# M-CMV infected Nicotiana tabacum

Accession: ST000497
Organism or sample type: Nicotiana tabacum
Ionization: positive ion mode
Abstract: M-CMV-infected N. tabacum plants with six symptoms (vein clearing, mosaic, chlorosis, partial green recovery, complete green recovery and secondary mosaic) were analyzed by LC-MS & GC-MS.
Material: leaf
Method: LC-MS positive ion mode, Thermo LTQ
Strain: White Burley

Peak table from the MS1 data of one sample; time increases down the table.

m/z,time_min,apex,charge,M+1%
586.0,2.98,9.4e3,-,-
538.3,2.98,9.2e3,-,-
589.0,2.98,9.2e3,-,-
327.2,2.98,9.1e3,-,-
523.0,2.98,3.9e4,-,-
316.8,2.98,3.6e4,-,-
318.9,2.98,2.7e4,-,-
521.1,2.98,2.0e4,-,-
629.1,2.98,1.9e4,1,53
462.2,2.98,1.8e4,-,-
784.9,2.98,1.7e4,-,-
316.2,2.98,1.7e4,-,-
791.9,2.98,1.7e4,-,-
633.3,2.98,1.6e4,-,-
613.9,2.98,1.5e4,-,-
787.0,2.98,1.4e4,-,-
373.5,2.98,1.4e4,-,-
328.2,2.98,1.3e4,-,-
532.2,2.98,1.2e4,-,-
789.0,2.98,1.2e4,-,-
808.9,2.98,1.2e4,-,-
597.2,2.99,2.6e4,1,22
509.4,2.99,2.5e4,1,38
595.2,2.99,2.0e4,1,45
725.2,2.99,1.8e4,1,33
315.2,2.99,1.8e4,-,-
574.1,2.99,1.6e4,1,47
612.1,2.99,1.2e4,1,35
359.4,2.99,1.2e4,-,-
274.2,2.99,1.1e4,-,-
626.4,2.99,1.1e4,-,-
572.1,2.99,1.0e4,-,-
231.1,3.00,3.5e4,-,-
504.2,3.00,1.8e4,-,-
253.3,3.00,1.1e4,-,-
757.1,3.00,1.1e4,1,45
732.3,3.00,8.9e3,-,-
325.2,3.00,8.7e3,-,-
369.3,3.01,4.3e4,-,-
263.0,3.01,2.1e4,-,-
